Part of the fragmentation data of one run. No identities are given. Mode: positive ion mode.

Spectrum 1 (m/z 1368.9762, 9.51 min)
115.1101	100
117.0886	60
150.0105	51
158.1288	79
165.0864	53
173.1521	84
174.1534	51
175.1360	53
197.1324	51
206.0863	58
207.1093	58
281.2431	46
359.2120	49
533.4338	53
576.4724	46
579.9480	46
625.1361	56
671.9625	63
698.9766	49
911.7245	46
1103.1224	46
1367.0074	67

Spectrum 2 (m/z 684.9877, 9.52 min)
115.1091	36
117.0884	22
173.1509	100
174.1602	29
175.1313	24
231.1954	35
233.1763	37
249.2094	23
261.1063	41
269.7191	34
291.2097	28
298.7404	43
299.2375	20
301.2137	34
327.7609	28
330.2334	20
365.1348	27
366.1424	28
463.3600	20
682.5011	30
682.5653	26
683.0199	20

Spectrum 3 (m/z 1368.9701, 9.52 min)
99.0773	55
115.1105	83
117.0910	100
127.1117	60
173.1509	50
285.1709	55
292.2106	52
340.2772	50
391.2466	50
462.2242	55
463.0923	50
523.4612	52
563.5350	55
612.5291	52
740.2195	55
748.6274	52
784.6764	50
792.6158	52
795.5010	69
806.7330	52
859.1600	50
1239.6868	50

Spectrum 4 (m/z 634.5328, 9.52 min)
123.1134	10
133.0981	10
151.1131	10
185.1558	10
199.1612	14
227.1995	20
228.1989	17
255.2298	100
256.2336	24
281.2477	13
283.2572	16
284.2670	15
298.2742	12
309.2722	15
321.1565	17
337.0995	33
338.1095	13
365.1374	16
617.5322	13
631.4627	10
632.4098	14
632.4849	13

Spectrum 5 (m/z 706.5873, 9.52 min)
117.0916	2
173.1519	5
213.2223	2
227.1984	4
255.2307	5
269.2420	3
283.2594	15
284.2673	2
309.2763	2
347.2830	4
365.1330	100
365.1969	2
365.9837	2
366.1350	27
367.1394	4
379.2489	2
690.6013	2
703.5110	4
703.6305	2
704.0025	4
704.4908	3
704.9882	2

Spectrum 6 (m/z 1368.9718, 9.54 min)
115.0734	36
115.1104	100
117.0865	69
175.1355	34
206.8888	33
277.9218	56
289.2484	31
309.2811	66
339.1666	31
412.3635	34
507.2089	31
511.3816	34
521.1253	36
579.4925	33
643.5317	31
801.7032	39
807.3763	33
828.7112	47
845.3747	33
967.6342	44
1176.1348	34
1352.9521	34

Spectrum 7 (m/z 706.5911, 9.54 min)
173.1522	4
227.1689	2
227.1977	8
231.1932	2
241.1974	2
255.2277	2
256.2366	2
269.2429	2
283.2617	13
284.2629	5
285.2782	2
289.2335	3
365.1332	100
366.1358	22
367.1409	4
664.4441	2
703.5176	4
703.9937	4
704.4884	3
704.5306	3
704.6031	5
704.9807	2

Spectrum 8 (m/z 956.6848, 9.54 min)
95.0813	18
175.1332	13
211.0821	13
221.1532	13
227.1977	84
228.2060	18
235.0877	12
246.1274	12
255.2288	100
256.2339	18
262.8845	12
269.7073	12
275.1908	11
293.0573	12
365.1350	20
443.2185	13
449.3716	14
558.4891	11
645.4581	11
939.7115	12
953.6749	25
954.7626	14

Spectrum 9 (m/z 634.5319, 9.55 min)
113.0988	6
115.1078	7
199.1681	18
227.1989	12
255.2287	100
256.2303	22
281.2424	13
282.2433	26
283.2613	13
291.1951	9
325.1971	10
335.2675	7
337.0923	13
341.2752	7
354.8314	7
365.1212	9
377.2249	7
594.4490	8
617.5406	7
631.4641	7
631.4969	9
632.5735	11

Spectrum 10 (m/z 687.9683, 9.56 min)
115.1086	26
117.0886	15
173.1523	75
174.1543	20
175.1324	14
214.1525	19
231.1911	21
232.1951	13
233.1707	15
241.1961	11
243.1745	11
255.2312	14
270.2206	12
289.2342	12
298.7370	25
301.2159	22
327.7615	13
330.2414	13
359.7619	10
685.0120	100
685.5178	59
686.0231	34

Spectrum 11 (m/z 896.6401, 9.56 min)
117.0885	71
163.0692	55
173.1486	62
203.0972	41
231.1933	69
245.2299	43
283.2625	100
309.2754	47
310.2832	47
337.1065	60
365.1338	95
370.2527	43
427.2628	59
430.2762	43
565.8948	43
587.4789	64
698.9789	72
757.6411	47
825.6976	45
893.6415	53
894.6222	43
894.6685	64

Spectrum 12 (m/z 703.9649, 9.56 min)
107.9677	2
163.0737	6
174.1519	2
225.1865	2
227.1983	3
255.2282	3
269.2403	2
283.2596	11
309.2791	4
343.1505	3
360.1813	2
365.1339	100
366.1342	14
434.2817	2
495.7181	2
695.1700	2
699.5135	2
699.9884	7
700.4929	4
700.8560	3
701.5059	2
702.1766	2

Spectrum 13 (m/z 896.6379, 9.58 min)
115.1123	72
117.0887	70
145.1177	42
173.1537	64
174.1516	38
231.1959	72
234.1927	38
283.2590	48
323.2588	49
328.9204	39
337.0954	42
365.1339	100
366.1351	46
367.1459	38
389.2543	38
415.2465	42
555.4213	43
589.4911	46
889.2943	38
893.6375	51
894.6456	51
894.7213	39

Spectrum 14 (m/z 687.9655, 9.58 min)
115.0696	21
115.1106	29
117.0889	54
173.1510	80
175.1297	26
214.1478	23
231.1926	39
241.1903	48
269.7183	42
270.2180	22
270.7307	21
272.1960	24
289.2343	28
291.2160	22
295.2627	23
298.7372	26
302.2069	22
327.7576	29
405.3186	26
685.0140	100
685.5201	63
686.0189	70

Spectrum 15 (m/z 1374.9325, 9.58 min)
111.0427	15
115.0590	15
116.1170	17
175.1624	15
221.1240	15
229.1453	17
285.1242	17
309.2724	20
338.1062	33
346.1633	17
365.1245	16
408.6891	15
494.1709	18
529.2453	17
616.4773	17
749.5586	17
962.6390	16
1370.0193	61
1371.0291	100
1372.0276	55
1372.9795	18
1373.0463	24

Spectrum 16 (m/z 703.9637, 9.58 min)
133.0815	2
163.0748	4
173.1513	3
227.1991	3
261.1041	3
281.2437	2
283.2604	4
284.2680	4
309.2749	6
310.2817	2
343.1493	4
360.1811	2
365.1341	100
366.1374	18
367.1345	2
388.2482	2
588.4778	2
699.9895	6
700.2863	2
700.6415	3
701.4816	3
701.5444	3

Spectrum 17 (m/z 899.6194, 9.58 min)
101.0603	7
115.1088	7
117.0895	8
173.1510	13
231.1916	8
241.2153	9
269.2466	8
283.2611	11
284.2645	7
291.2123	8
337.1014	16
338.1027	8
365.1328	19
562.4296	7
589.4299	9
698.4798	8
737.4965	9
895.6239	7
896.6733	74
896.7392	20
897.1766	100
897.6740	41

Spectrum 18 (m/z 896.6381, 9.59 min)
115.1107	89
117.0917	56
159.1381	35
173.1495	69
175.1366	56
231.1925	74
241.2125	65
247.2052	35
283.2608	100
295.2641	50
301.1797	40
307.2585	47
365.1332	81
366.1373	45
369.2585	44
557.4055	45
698.9911	54
803.7272	36
893.5134	33
893.6418	56
894.5984	44
894.6718	46

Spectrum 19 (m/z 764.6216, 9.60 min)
105.0340	8
109.0988	7
111.0763	8
117.0891	14
141.1102	7
159.1356	7
175.1299	8
270.2142	7
283.2620	100
284.2643	30
285.2692	10
307.2625	10
323.2873	9
357.7706	8
365.1465	11
367.1576	7
698.4821	8
699.4977	10
761.5579	8
761.5974	9
762.6437	31
762.6816	17

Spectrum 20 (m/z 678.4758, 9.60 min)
117.0882	2
173.1514	3
175.1257	2
231.1985	3
255.2298	2
256.2357	2
269.2437	3
283.2622	7
284.2643	3
297.2797	2
306.2034	2
337.1022	46
338.1029	12
344.1615	3
365.1343	100
366.1366	25
367.1383	4
389.2284	2
495.2608	3
607.3960	2
675.0178	2
676.6079	9

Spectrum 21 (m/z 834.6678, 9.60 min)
99.0419	12
107.0855	12
171.0973	12
269.2462	18
272.1931	16
309.2760	100
310.2812	20
311.2823	13
337.1045	17
365.1366	33
366.1377	17
432.3252	11
498.3876	12
535.4659	18
563.5043	25
654.5038	13
746.4324	12
830.1674	12
831.6471	18
832.5748	21
832.6186	21
832.6735	13

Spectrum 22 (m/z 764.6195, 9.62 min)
117.0867	12
135.1196	8
233.1765	9
283.2613	100
284.2651	19
285.2672	7
298.7444	8
307.2646	8
309.2797	8
323.2901	8
337.1013	7
365.1359	18
366.1298	10
367.1425	7
426.3315	8
445.2730	7
507.4207	7
559.7693	8
577.3614	7
630.5446	15
747.5844	8
762.6432	18

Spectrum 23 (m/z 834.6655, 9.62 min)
109.0968	18
110.1021	11
121.0960	11
127.1074	11
227.9162	12
241.1350	12
265.1335	11
269.2465	14
307.1506	11
309.2759	100
310.2836	16
311.2794	12
349.1812	11
365.1329	47
405.9810	13
465.3592	11
830.1177	14
831.6164	24
832.5844	12
832.6361	17
832.6901	23
832.7247	12

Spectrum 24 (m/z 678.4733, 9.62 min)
117.0884	2
149.1281	2
173.1524	3
175.1322	3
189.1644	3
228.2075	2
243.0985	2
261.1096	2
270.2503	3
283.2617	12
284.2599	2
321.2462	2
337.1022	51
338.1042	12
365.1338	100
366.1368	23
367.1415	3
626.5942	2
675.5053	3
675.9866	2
676.4758	5
676.6066	7

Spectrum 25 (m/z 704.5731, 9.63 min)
129.0534	2
163.0715	5
173.1530	4
185.1116	2
225.1816	3
253.2148	2
261.1069	7
281.2468	3
297.2826	2
309.2790	3
337.1039	3
343.1527	4
365.1325	100
366.1384	17
367.1381	4
386.2977	2
413.3279	2
481.9688	2
688.5794	2
701.4793	2
701.5117	4
702.5380	2

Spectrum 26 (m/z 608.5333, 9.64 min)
91.0547	10
95.0833	13
173.1498	10
183.1007	12
214.1564	11
243.1720	20
255.2314	14
262.2516	62
295.1883	20
313.2721	12
325.3493	11
328.3171	15
365.1333	22
366.1307	13
409.2757	12
572.5428	19
573.5335	14
590.5460	100
591.5491	27
592.5496	12
605.5051	19
606.5101	17

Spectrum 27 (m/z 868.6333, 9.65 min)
99.0773	11
115.1078	17
117.0872	18
133.0820	12
208.2608	11
211.1976	11
227.1984	74
228.2069	18
231.1912	18
253.2048	11
255.2299	100
256.2338	14
260.9443	12
261.1071	16
283.2565	40
284.2599	17
337.1025	14
365.1318	40
366.1441	18
587.4678	16
614.4146	14
866.7238	47

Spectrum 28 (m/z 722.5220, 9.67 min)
115.1088	16
173.1532	23
233.1736	9
281.2460	15
283.2608	90
284.2624	26
285.2668	10
307.2596	9
381.1113	16
382.1078	11
537.4133	10
587.4656	14
588.4658	10
658.3899	9
714.0425	10
714.1914	10
719.4944	15
719.5561	10
719.6214	25
719.8848	12
719.9968	15
720.6334	100

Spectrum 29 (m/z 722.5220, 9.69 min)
115.1097	31
117.0866	12
173.1522	26
175.1266	16
283.2608	100
284.2641	30
289.2373	16
338.1054	10
371.2341	10
381.1106	24
414.8276	14
453.3521	10
685.4673	11
714.0375	15
714.5482	10
715.0366	10
718.6250	12
719.5602	21
719.6178	13
720.0005	10
720.5402	13
720.6331	55

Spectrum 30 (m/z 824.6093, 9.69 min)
123.1138	5
173.1499	5
200.1741	6
201.1167	5
227.1993	73
228.2022	12
231.1998	5
233.1707	6
238.8468	7
243.1740	5
255.2302	100
256.2343	31
283.2625	14
297.2767	5
309.1367	6
337.1053	10
365.1318	12
513.3846	9
575.4752	5
820.6069	5
821.5790	9
822.6711	12

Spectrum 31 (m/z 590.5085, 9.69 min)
107.0836	5
109.1052	5
141.1081	5
199.1692	12
203.1802	5
227.1981	11
233.1750	5
243.1616	6
255.1456	6
255.2296	100
256.2335	24
257.2443	9
275.1226	5
277.1742	6
281.2416	7
283.2624	14
316.1710	5
395.3688	14
396.3762	5
573.5189	10
574.5132	7
588.4698	10

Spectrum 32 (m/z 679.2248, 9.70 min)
209.1520	3
241.2108	2
251.1599	3
261.1069	7
262.1027	3
283.2599	18
284.2620	7
308.2634	3
309.2716	3
337.1014	49
337.1643	4
338.1061	11
365.1344	100
366.1393	31
367.1413	5
377.2340	2
389.2643	3
425.8067	3
596.4637	2
676.5123	4
676.5997	12
677.6028	6

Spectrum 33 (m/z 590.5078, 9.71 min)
107.0857	4
198.9937	4
199.1686	14
213.1968	4
227.2002	15
231.2060	4
250.8976	7
255.2306	100
256.2357	27
257.2463	7
281.2406	6
283.2628	25
299.3096	4
337.1074	6
363.3282	6
387.3017	4
395.3648	8
544.5731	5
573.5149	13
574.5098	8
586.9514	4
588.5170	6

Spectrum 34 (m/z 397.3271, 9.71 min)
123.9405	51
128.0620	53
159.1158	49
167.0674	56
195.1176	51
202.1585	44
210.1366	56
261.1057	51
299.1585	100
300.1151	47
377.3263	47
395.2338	47

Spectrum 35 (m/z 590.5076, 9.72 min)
111.0763	5
133.0845	7
199.1671	38
227.1978	26
241.2118	5
255.2288	100
256.2317	13
269.2511	5
283.2623	29
337.1064	12
338.2744	5
363.3077	10
365.1313	10
365.2931	5
366.1386	6
389.3420	5
405.3236	7
413.3762	6
570.5231	6
573.4984	7
587.4639	10
588.5530	5

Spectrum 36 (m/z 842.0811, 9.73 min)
115.1094	10
117.0894	15
173.1517	21
174.1506	6
227.1968	13
231.1914	22
233.1702	7
250.2119	6
255.1618	8
267.1573	7
269.2476	6
297.0889	8
365.1369	11
429.2673	6
485.3406	6
600.4684	6
837.6149	7
838.6339	69
839.1378	100
839.6368	91
840.1379	13
840.2830	6

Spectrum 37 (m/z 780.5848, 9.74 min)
149.0561	7
227.1992	79
228.1998	12
233.0684	7
252.9017	6
255.2293	100
256.2325	32
261.7323	7
261.9156	6
283.2569	11
298.2800	6
319.7404	7
337.0935	19
349.2500	6
365.1333	10
367.2108	6
443.9940	7
715.3346	7
717.4419	6
761.7023	7
777.6586	12
778.5829	6

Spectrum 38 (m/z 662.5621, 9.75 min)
99.0438	9
117.0886	13
186.1195	9
225.1805	10
227.1990	54
245.0436	11
255.2308	13
256.2356	11
269.2469	22
281.2396	14
282.2437	12
283.2600	100
284.2650	21
293.1974	9
311.3002	9
365.1355	9
385.2299	9
619.4593	14
626.5839	11
645.5622	16
659.4962	9
660.5823	30

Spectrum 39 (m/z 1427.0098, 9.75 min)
115.1102	94
159.1280	38
173.1495	100
175.1361	30
231.1869	32
233.1747	50
251.1248	32
279.0836	32
281.0500	35
339.0501	30
477.1455	32
484.2200	44
513.3582	36
557.4805	30
614.4553	32
654.4680	29
815.8455	29
881.5606	30
900.5992	33
914.3503	30
1151.5638	36
1249.8170	30

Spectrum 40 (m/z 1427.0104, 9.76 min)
115.1105	100
117.0898	69
137.0564	41
159.1255	49
173.1537	88
174.1546	41
189.1398	49
231.1913	73
259.1464	43
343.6638	39
351.2908	39
365.1295	57
392.1837	41
471.1973	39
502.1052	37
516.2635	43
570.9396	43
614.5294	39
630.4669	47
839.5483	39
905.3732	47
1169.9207	39

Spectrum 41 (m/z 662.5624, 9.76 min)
128.0753	10
175.1309	14
225.1812	16
227.2006	53
228.1995	15
253.2176	11
255.2312	50
256.2324	18
267.2289	11
269.2469	24
269.7177	12
281.2452	34
283.2598	100
284.2625	35
299.2610	14
330.2345	12
355.3118	11
365.1313	13
659.4845	14
659.5853	16
660.5131	12
660.5724	64

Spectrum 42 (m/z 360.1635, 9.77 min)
105.0324	38
106.0358	3
107.0341	1
107.9617	2
108.0464	1
129.0559	2
132.9997	2
148.1198	2
163.0741	100
164.0762	19
165.0761	2
226.9567	2
291.1955	1
295.0934	1
325.1957	1

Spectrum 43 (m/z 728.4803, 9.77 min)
115.1106	2
173.1517	7
175.1342	1
185.1374	1
231.1946	3
289.2318	2
309.2773	1
330.2345	2
337.1023	4
429.2774	1
563.4536	1
679.4608	1
716.5135	2
717.0167	3
724.5444	2
724.5577	2
725.0281	50
725.4491	2
725.5301	100
725.9346	2
726.0314	45
726.5314	14

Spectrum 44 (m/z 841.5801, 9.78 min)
115.1097	6
117.0898	11
173.1522	12
174.1554	4
175.1281	9
227.1965	3
231.1916	9
232.1941	6
233.1718	5
289.2354	4
291.2198	3
337.1034	3
338.1140	3
369.2588	5
830.6326	4
831.1202	3
837.6245	3
838.5396	3
838.6348	80
839.1364	100
839.3387	4
839.6373	60

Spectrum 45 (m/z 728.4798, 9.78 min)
115.1092	3
173.1500	6
185.1298	1
214.1553	1
231.1930	2
309.2779	2
337.1067	1
365.1331	1
369.2613	2
371.2387	2
429.2798	2
487.3261	2
543.3822	1
716.5098	2
717.0107	2
717.5179	2
724.5601	3
725.0286	59
725.4313	2
725.5315	100
726.0322	48
726.5344	17

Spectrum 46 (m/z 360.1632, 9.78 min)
105.0326	40
105.9305	1
106.0361	4
130.9989	2
151.0963	2
163.0740	100
164.0768	12
165.0852	1
192.0851	2
195.1059	1
249.1787	1
261.1090	1
321.1074	2
323.2199	1

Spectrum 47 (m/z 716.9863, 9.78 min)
101.0934	15
116.1129	18
117.0890	25
173.1520	73
177.0898	17
231.1932	17
233.1767	22
241.1993	12
261.1098	22
269.7126	21
281.2503	13
283.2625	82
284.2637	22
307.2653	15
327.7600	15
330.7371	19
414.8219	17
630.5431	12
713.5245	12
714.0363	100
714.5405	65
715.0420	22

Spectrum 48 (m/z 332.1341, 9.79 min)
105.0314	20
109.1010	6
129.9837	6
149.0581	100
150.0580	13
150.1350	6
151.0685	5
151.0939	8
179.1026	5

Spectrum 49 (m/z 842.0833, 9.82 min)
115.1101	16
116.1156	7
117.0890	9
173.1238	5
173.1512	34
174.1540	12
231.1920	8
233.1739	17
291.2136	7
337.1055	7
365.1339	5
371.2389	5
430.2833	5
485.3403	5
830.1193	6
831.1263	6
837.9900	5
838.6315	100
839.1360	78
839.6376	95
839.7159	10
840.1365	28

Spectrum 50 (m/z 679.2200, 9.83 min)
163.1050	3
261.1152	4
283.2599	9
284.2646	7
298.7346	3
331.2320	3
337.1021	63
338.1061	14
339.1063	3
361.2362	4
363.0127	3
365.1335	100
366.1361	15
367.1431	7
383.0397	3
534.4602	3
615.4902	3
659.5817	3
663.4456	6
675.5123	3
676.6125	3
677.6049	7

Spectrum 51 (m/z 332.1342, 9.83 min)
98.9132	8
105.0318	44
129.9823	7
149.0578	100
150.0609	20
267.1344	7
277.1769	7
308.9123	7
313.1267	7
330.1943	7

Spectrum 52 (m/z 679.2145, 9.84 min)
111.0740	2
149.0614	2
187.1541	2
253.1449	2
253.1892	2
261.1002	2
283.2610	5
284.2596	2
297.1661	2
298.7516	2
316.1312	2
337.1019	34
338.1066	5
339.1137	3
361.2353	3
365.1324	100
366.1375	13
367.1375	5
663.4407	3
676.6054	5
677.5191	2
677.6002	3

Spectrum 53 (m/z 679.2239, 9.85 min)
115.0845	2
158.9523	2
185.0090	2
214.9240	2
231.1992	3
261.1084	2
272.1881	3
283.2647	5
308.1265	2
337.1011	73
338.1071	11
339.1057	2
365.1329	100
366.1351	34
367.1359	3
380.2574	2
403.3368	2
430.2767	2
651.4041	2
676.6074	5
677.5315	3
677.6074	3

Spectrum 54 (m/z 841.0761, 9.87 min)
103.8959	4
108.0835	4
115.1099	11
117.0907	9
173.1517	22
175.1312	6
231.1943	7
289.2366	4
337.1020	22
338.1077	4
365.1306	8
381.1006	4
445.3060	5
488.3452	4
664.6199	4
682.6381	4
789.3954	4
830.6254	7
837.7656	4
838.5605	4
838.6329	86
839.1365	100

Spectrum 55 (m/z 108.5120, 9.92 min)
88.9078	62
90.0116	60
98.0113	67
98.9616	100
99.0121	67
100.0081	60
101.0103	52

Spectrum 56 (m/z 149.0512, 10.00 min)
96.9596	50
100.9884	19
104.0096	19
105.0157	33
105.0316	100
105.9284	21
106.0287	24
109.0199	27
109.0635	19
112.9575	23
112.9829	21
113.9619	40
126.0450	29
127.9696	22
129.9552	27
130.0096	21
130.9623	34
131.9748	22
146.9613	24

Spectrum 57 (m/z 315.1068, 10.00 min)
104.9729	7
105.0328	51
106.0348	9
139.8708	6
144.9503	9
144.9790	6
149.0578	100
150.0628	18
161.1332	7
163.0773	7
169.8644	7
177.0898	19
177.1231	6
182.8818	6
193.0811	6
202.8684	7
213.9229	7
219.8725	6
220.9012	6
256.8886	6
266.9126	7
271.0222	6

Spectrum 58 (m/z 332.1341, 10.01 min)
105.0322	27
106.0328	6
120.9241	5
149.0581	100
150.0604	17
164.9129	5
166.1689	5
181.9634	5
189.0004	4
210.9209	4
219.8754	6
222.0269	4
228.0453	5
237.9104	5
239.9201	4
245.0811	5
251.0556	5
253.0173	5
270.8324	5
293.9129	5
311.0556	5
328.9243	5

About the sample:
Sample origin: Homo sapiens
Acquired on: maXis
This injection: material: skin swab
Title: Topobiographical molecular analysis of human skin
